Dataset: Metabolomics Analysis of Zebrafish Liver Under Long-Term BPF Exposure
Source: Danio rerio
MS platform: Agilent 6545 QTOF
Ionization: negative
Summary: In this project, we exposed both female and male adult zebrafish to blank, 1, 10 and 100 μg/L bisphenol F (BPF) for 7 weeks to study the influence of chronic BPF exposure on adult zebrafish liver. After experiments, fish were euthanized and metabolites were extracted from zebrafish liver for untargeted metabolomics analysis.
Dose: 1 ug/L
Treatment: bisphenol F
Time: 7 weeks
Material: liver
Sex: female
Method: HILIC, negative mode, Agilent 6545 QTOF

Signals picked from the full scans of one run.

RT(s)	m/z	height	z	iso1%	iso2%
371	318.1	2.4e3	-	-	-
371	171.0	1.9e3	-	-	-
371	624.1	1.3e3	-	-	-
371	168.0	1.1e3	-	-	-
371	381.1	1.1e3	-	-	-
371	501.0	6.1e2	-	-	-
372	320.1	6.4e2	-	-	-
372	999.1	5.3e2	-	-	-
375	874.1	5.5e2	-	-	-
377	195.0	2.0e3	-	-	-
381	808.1	1.8e3	1	29	-
381	403.6	1.4e3	-	-	-
381	404.1	5.0e2	-	-	-
382	298.0	1.4e3	-	-	-
382	279.1	1.4e3	-	-	-
382	271.0	5.1e2	-	-	-
383	173.0	9.0e2	-	-	-
385	270.1	1.2e3	-	-	-
386	154.1	7.5e3	1	7	-
386	195.1	4.7e3	-	-	-
387	128.0	6.3e2	-	-	-
387	365.1	6.1e2	-	-	-
388	145.1	6.8e4	1	4	-
388	291.1	2.6e3	1	12	-
388	127.1	1.7e3	-	-	-
388	313.1	1.3e3	-	-	-
388	300.1	8.4e2	-	-	-
392	319.0	9.3e2	-	-	-
392	277.1	5.3e2	-	-	-
394	131.0	9.9e3	1	5	-
394	487.2	2.6e3	-	-	-
394	205.0	2.2e3	-	-	-
394	113.0	8.8e2	-	-	-
394	114.0	6.3e2	-	-	-
395	305.0	5.4e2	-	-	-
396	473.2	3.4e3	1	17	-
396	337.1	2.4e3	-	-	-
396	466.1	5.1e2	-	-	-
397	147.0	1.7e3	-	-	-
397	179.1	1.3e3	-	-	-
397	496.2	1.1e3	-	-	-
397	129.0	9.8e2	-	-	-
398	146.0	2.4e3	-	-	-
398	173.0	1.2e3	-	-	-
398	286.1	9.8e2	-	-	-
398	683.2	6.4e2	-	-	-
398	101.0	5.5e2	-	-	-
398	377.1	4.7e2	-	-	-
399	664.1	5.0e3	1	21	-
399	341.1	2.8e3	1	11	-
399	488.2	1.3e3	-	-	-
399	551.1	5.3e2	-	-	-
399	404.1	4.8e2	-	-	-
400	161.0	5.9e3	1	7	-
400	191.0	2.5e3	-	-	-
400	104.0	2.3e3	-	-	-
400	209.0	1.0e3	-	-	-
400	533.1	9.0e2	-	-	-
401	446.2	1.3e3	-	-	-
401	87.0	5.5e2	-	-	-
401	200.1	5.1e2	-	-	-
402	175.0	4.9e2	-	-	-
403	173.0	9.7e2	-	-	-
403	688.2	8.9e2	-	-	-
404	346.1	8.2e3	1	11	-
404	453.1	1.5e3	-	-	-
405	653.1	8.1e2	-	-	-
405	189.0	6.2e2	-	-	-
406	111.0	5.8e3	-	-	-
406	79.0	3.2e3	-	-	-
406	418.1	1.3e3	-	-	-
408	613.2	1.8e3	1	26	-
408	272.1	5.5e2	-	-	-
409	306.1	1.1e5	1	7	2
409	152.5	7.4e2	-	-	-
410	89.0	5.4e2	-	-	-
410	382.6	5.1e2	-	-	-
411	221.1	6.7e2	-	-	-
412	102.1	1.9e3	-	-	-
412	131.1	1.3e3	-	-	-
412	128.0	9.8e2	-	-	-
413	146.0	4.2e4	1	4	1
413	662.1	7.6e3	1	22	-
413	540.1	2.2e3	1	18	-
413	214.1	2.0e3	-	-	-
414	488.2	3.4e3	1	19	-
414	293.1	6.5e2	-	-	-
416	225.1	1.3e3	-	-	-
417	281.0	1.1e3	-	-	-
418	174.0	8.2e3	1	9	-
418	474.1	1.4e3	-	-	-
419	194.9	6.6e2	-	-	-
419	193.0	6.0e2	-	-	-
421	265.1	8.2e2	-	-	-
423	132.0	5.3e4	1	4	1
423	88.0	2.4e3	-	-	-
424	115.0	6.0e2	-	-	-
425	79.0	2.3e3	-	-	-
425	548.2	5.7e2	-	-	-
425	280.0	5.6e2	-	-	-
426	244.1	1.4e4	1	6	-
426	97.0	1.3e4	-	-	-
426	182.1	3.6e3	-	-	-
426	96.0	1.4e3	-	-	-
426	228.1	1.2e3	-	-	-
426	123.0	1.2e3	-	-	-
426	167.0	8.8e2	-	-	-
427	103.0	7.0e2	-	-	-
427	134.0	6.6e2	-	-	-
427	168.0	5.8e2	-	-	-
427	124.0	4.9e2	-	-	-
429	117.0	4.7e3	-	-	-
429	168.0	1.2e3	-	-	-
431	209.0	8.2e2	-	-	-
432	171.0	7.6e3	-	-	-
433	343.0	1.3e3	-	-	-
434	558.1	5.7e3	1	15	-
434	147.0	4.3e3	-	-	-
434	101.0	1.2e3	-	-	-
434	675.2	6.4e2	-	-	-
434	495.0	5.5e2	-	-	-
434	229.0	5.0e2	-	-	-
436	145.0	6.7e3	-	-	-
436	323.0	2.2e3	-	-	-
436	101.0	1.9e3	-	-	-
436	270.0	5.0e2	-	-	-
439	169.0	5.9e2	-	-	-
442	606.1	2.1e4	1	13	3
442	240.0	6.7e2	-	-	-
442	487.1	6.3e2	-	-	-
444	161.0	3.1e3	-	-	-
444	210.0	2.6e3	-	-	-
445	503.2	1.0e4	1	18	4
445	341.1	5.2e3	1	12	-
445	426.0	5.0e3	1	9	-
445	443.1	8.6e2	-	-	-
445	425.1	8.4e2	-	-	-
445	549.2	5.3e2	-	-	-
446	347.0	2.3e4	1	9	2
446	851.2	7.9e2	-	-	-
446	383.1	6.9e2	-	-	-
449	229.0	6.5e2	-	-	-
449	613.1	6.2e2	-	-	-
450	445.0	5.6e2	-	-	-
451	601.1	6.3e2	-	-	-
452	84.0	6.3e3	-	-	-
455	115.0	5.8e3	-	-	-
455	196.9	5.2e2	-	-	-
456	133.0	1.1e5	1	3	3
456	97.0	1.0e4	-	-	-
456	79.0	2.9e3	-	-	-
456	194.9	1.5e3	-	-	-
456	292.9	1.2e3	-	-	-
456	140.0	1.2e3	-	-	-
456	231.0	1.1e3	-	-	-
456	71.0	9.3e2	-	-	-
457	196.0	1.4e3	-	-	-
458	207.0	3.7e3	1	8	-
458	153.0	1.8e3	-	-	-
458	89.0	8.7e2	-	-	-
461	255.2	9.1e2	-	-	-
462	259.0	2.9e3	-	-	-
462	91.0	1.5e3	-	-	-
462	357.0	1.2e3	-	-	-
470	289.0	1.4e3	-	-	-
470	221.1	1.0e3	-	-	-
472	565.1	2.2e4	1	12	3
474	665.2	6.2e3	1	24	8
474	91.0	1.4e3	-	-	-
478	169.0	1.3e4	1	4	4
478	403.0	8.2e2	-	-	-
479	362.1	1.1e3	-	-	-
480	506.0	7.0e3	1	11	-
480	185.0	1.4e3	-	-	-
484	91.0	1.4e3	-	-	-
485	519.1	6.9e2	-	-	-
486	259.0	7.2e3	1	6	-
486	139.0	1.6e3	-	-	-
487	357.0	4.3e3	1	8	-
489	283.0	4.9e2	-	-	-
490	173.0	2.7e3	-	-	-
490	194.9	1.9e3	-	-	-
490	270.9	8.7e2	-	-	-
491	129.0	1.0e3	-	-	-
492	97.0	1.2e4	-	-	-
492	351.1	1.9e3	-	-	-
492	91.0	1.4e3	-	-	-
492	174.9	6.6e2	-	-	-
492	99.0	4.7e2	-	-	-
493	264.9	1.0e3	-	-	-
494	167.0	4.3e3	-	-	-
494	79.0	2.1e3	-	-	-
494	371.5	1.8e3	-	-	-
494	89.0	1.6e3	-	-	-
494	245.0	1.1e3	-	-	-
495	744.1	1.2e3	-	-	-
496	250.0	9.2e2	-	-	-
500	588.1	5.0e2	-	-	-
502	194.9	5.6e2	-	-	-
503	91.0	1.5e3	-	-	-
